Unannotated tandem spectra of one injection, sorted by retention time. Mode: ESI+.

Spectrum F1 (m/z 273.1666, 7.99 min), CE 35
273.1667 10000
91.8626 725
158.8518 612
123.9797 496
69.9592 462
71.9018 422

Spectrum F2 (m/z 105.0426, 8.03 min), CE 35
87.6759 10000
87.6782 9102
91.8626 5757
84.5592 5435
70.6303 5405
81.1995 5161
91.6640 4736
65.7601 4429
62.0249 4246
93.8084 4216
58.7239 4187
66.8337 4092
59.7432 4038
55.4469 3518

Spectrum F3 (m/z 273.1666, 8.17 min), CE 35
273.1666 10000
91.8632 927
195.9947 859
247.7511 815
81.0197 772
109.1479 731
205.1238 727
162.8704 724
223.8661 718
250.8509 650
52.9529 576

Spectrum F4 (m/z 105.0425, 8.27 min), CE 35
69.8837 10000
94.0419 9336
54.9863 9023
61.9858 8311
65.9853 7554

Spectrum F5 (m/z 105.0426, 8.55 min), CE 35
87.6802 10000
87.6779 8198
58.4888 5859
75.1414 5498
54.9045 5449
70.6158 5435
102.7824 5322
62.2063 4946
75.9779 4583
64.2781 4487
54.3363 3804

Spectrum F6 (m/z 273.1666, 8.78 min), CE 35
273.1663 10000
174.8359 2002
196.1997 1851
91.8630 1812
178.9630 1785
181.0725 1711
156.0070 1686
152.8733 1666
133.0023 1517

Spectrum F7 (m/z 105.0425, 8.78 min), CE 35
87.6786 10000
78.3485 4561
80.7045 4448
101.6831 4375
62.0289 4214
70.5265 4109
87.6758 4109
51.8832 4087
80.7601 3816
53.2473 3552
58.7608 3538
55.0184 3447
60.9722 3323

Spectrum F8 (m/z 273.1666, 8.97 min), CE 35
273.1667 10000
91.8624 432
159.0884 395
225.0939 359
195.9061 357
215.1187 343
80.9069 333
147.8690 325
93.9741 316
55.0419 275
63.9874 274

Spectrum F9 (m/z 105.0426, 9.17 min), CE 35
90.9099 10000
63.0951 8311
62.0844 7969
54.8925 7134
52.9797 6797

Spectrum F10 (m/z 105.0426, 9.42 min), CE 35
65.9667 10000
73.0738 9556
66.0756 8760
62.0290 8486
74.0519 8174
51.9725 7285

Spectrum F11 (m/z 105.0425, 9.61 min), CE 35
93.9413 10000
55.9101 8779
62.0649 8320
80.9620 8306

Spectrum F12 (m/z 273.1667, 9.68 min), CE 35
273.1666 10000
91.8637 3120
208.0941 2443
93.9925 2196
160.8772 2166
226.7497 2119
62.0772 2115
248.9662 1957
69.9744 1892
207.9455 1882
167.9493 1866
210.9095 1842

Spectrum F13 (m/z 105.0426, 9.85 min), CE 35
87.6803 10000
91.8624 4941
102.7425 4814
93.4282 4749
93.1936 4539
102.0740 4268
80.2289 4048
78.2216 4004
51.6772 3982
57.2189 3826
52.6283 3687
54.7014 3625
51.8055 3542

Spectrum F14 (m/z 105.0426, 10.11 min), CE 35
87.6868 10000
94.0838 5938
83.5310 5347
70.5596 4526
70.7052 4368
94.0799 4124
87.6777 4099
90.3437 3997
59.9701 3657
78.6905 3657
56.7096 3569
52.8555 3337

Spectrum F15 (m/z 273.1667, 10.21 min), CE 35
273.1666 10000
91.8632 2930
239.1778 2676
248.1447 2651
55.0357 2467
246.0529 2225
190.8602 1995
64.9856 1711
55.0438 1567

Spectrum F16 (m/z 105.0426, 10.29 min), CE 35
94.0323 10000
62.0566 8657
91.8632 8154
54.9775 7266
61.9249 6963
51.0348 6602
62.0177 6357
68.0636 6069
55.0554 5938

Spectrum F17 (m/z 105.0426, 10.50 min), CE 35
87.6798 10000
93.2861 5962
70.4738 5112
66.5698 5000
101.2171 4883
99.0150 4768
73.6164 4749
61.0997 4197
54.7848 4104
70.9401 4062
53.8771 3657

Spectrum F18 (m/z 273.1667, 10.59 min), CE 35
273.1663 10000
91.8628 3369
62.0553 1858
196.1150 1746
247.7261 1633
247.9088 1561
158.9575 1525
160.8587 1511
163.1401 1481
62.0519 1376
79.0556 1309
61.9699 1279

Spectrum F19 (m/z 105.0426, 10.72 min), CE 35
87.6745 10000
81.1235 5342
98.7288 4507
92.0910 4097
79.3682 3875
76.5081 3748
53.6494 3396

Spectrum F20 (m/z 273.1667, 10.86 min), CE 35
273.1667 10000
219.1223 650
153.0717 570
61.0354 558

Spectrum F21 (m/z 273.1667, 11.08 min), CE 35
273.1673 10000
91.8619 2053
248.2144 1659
201.1377 1615
166.8873 1503
223.9507 1390
195.7746 1371
213.7911 1360
248.8075 1292
76.0111 1252
66.0435 1224
115.9005 1193

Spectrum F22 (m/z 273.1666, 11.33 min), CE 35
273.1667 10000
91.8622 2891
248.1628 1475
81.0699 1469
196.0716 1396
111.0151 1368
218.2109 1249

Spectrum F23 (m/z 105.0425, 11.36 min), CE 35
64.0164 10000
72.1027 5764
91.8642 5695
62.0404 5258
54.9059 4247

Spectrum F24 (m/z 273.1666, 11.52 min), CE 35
273.1664 10000
91.8616 1249
62.9854 884
91.8653 820
74.0118 770

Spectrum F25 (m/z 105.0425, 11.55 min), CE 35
81.0384 10000
77.9026 9888
72.0175 9614
61.9594 9556
64.9782 9390
62.0429 8896
54.9681 8506

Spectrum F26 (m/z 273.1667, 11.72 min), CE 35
273.1665 10000
91.8631 208
258.7972 158
148.8757 146
260.1634 141
171.9567 136

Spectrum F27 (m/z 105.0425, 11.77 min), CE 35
87.6796 10000
87.6822 6523
62.3368 5762
63.7079 5132
85.4806 4990
102.3924 4893
91.9171 4785
50.1484 4678
82.1326 4375
61.1217 4307
64.7009 4255
53.4860 4204
79.0829 4126
52.7969 3943

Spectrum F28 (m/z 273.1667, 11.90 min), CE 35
273.1666 10000
91.8633 744
54.9432 392
196.2298 385
142.9738 377
244.0100 371
248.2444 366
65.0632 355
177.8929 344
228.2271 333
124.9736 328
207.1601 324
68.9393 297

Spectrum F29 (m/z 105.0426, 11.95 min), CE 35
94.0140 10000
91.8630 8522
62.0634 7922

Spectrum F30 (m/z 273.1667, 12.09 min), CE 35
273.1667 10000
91.8616 248
196.1339 163
131.0000 145
173.9726 141
131.0427 136
110.0952 133
132.9475 130
93.9744 126
108.0371 124

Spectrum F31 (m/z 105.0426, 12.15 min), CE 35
81.0391 10000
91.8629 7620
70.9049 7575
79.0982 6647
70.9025 6102

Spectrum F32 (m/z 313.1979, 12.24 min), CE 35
313.1979 10000
87.6787 2037
195.6703 996
206.3579 913
110.5637 905
301.6026 903
54.2376 895
144.1278 883
197.2757 883
112.5916 840
155.3071 826
110.3166 803
70.4397 795
70.6815 780
50.9926 729
55.1890 677
55.4189 659

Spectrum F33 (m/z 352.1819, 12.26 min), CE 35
74.0970 10000
279.0930 6831
219.0568 1371
91.8611 959
91.8639 906
257.1454 629
278.1765 623
301.8333 562
81.0546 501
150.0309 489
173.1293 489
62.0389 463
70.0731 433

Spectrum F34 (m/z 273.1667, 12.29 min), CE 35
273.1667 10000
54.9716 313
81.0384 288
117.8399 287
80.9347 261
159.9879 252
80.9717 245
145.8743 239
63.0481 238

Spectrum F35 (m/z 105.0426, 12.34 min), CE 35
87.6844 10000
87.6819 9458
76.6714 5024
55.4938 4822
69.0643 4565
70.4209 4233
77.6184 4062

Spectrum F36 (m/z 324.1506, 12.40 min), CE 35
279.0929 10000
94.0108 1545
195.9638 1476
197.8473 1364
298.1720 1334
318.2646 1312
89.0784 1284
91.8620 1279
97.0866 1278
183.1557 1213
72.9992 1155

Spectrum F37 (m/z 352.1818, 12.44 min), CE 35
74.0970 10000
279.0928 6167
219.0568 1434
91.8622 769
74.0718 472
201.0465 400
222.1031 387
324.7078 386
323.7509 367
152.8316 344
195.0738 337
106.8959 335
324.1997 325
93.9467 315
65.9147 311
145.8677 311
158.8491 307
191.1616 292
153.9352 288

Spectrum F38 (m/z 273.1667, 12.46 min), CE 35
273.1668 10000
91.8610 352
195.8654 344
51.9268 288
91.8639 254
164.9517 253
54.9703 222

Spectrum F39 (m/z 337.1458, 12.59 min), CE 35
59.0611 10000
141.0537 996
324.1078 992
159.1295 945
196.2121 945
137.1645 885
61.9670 867
103.9514 814

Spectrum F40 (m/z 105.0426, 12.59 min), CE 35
87.6801 10000
87.6826 4988
94.7671 4729
62.7894 4458
81.1434 4297
54.8260 4207
96.7005 4158
67.0969 4146
56.3341 4077
54.8730 3916
53.5545 3672

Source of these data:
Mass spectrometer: Thermo Q Exactive Orbitrap
Run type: blank
Title: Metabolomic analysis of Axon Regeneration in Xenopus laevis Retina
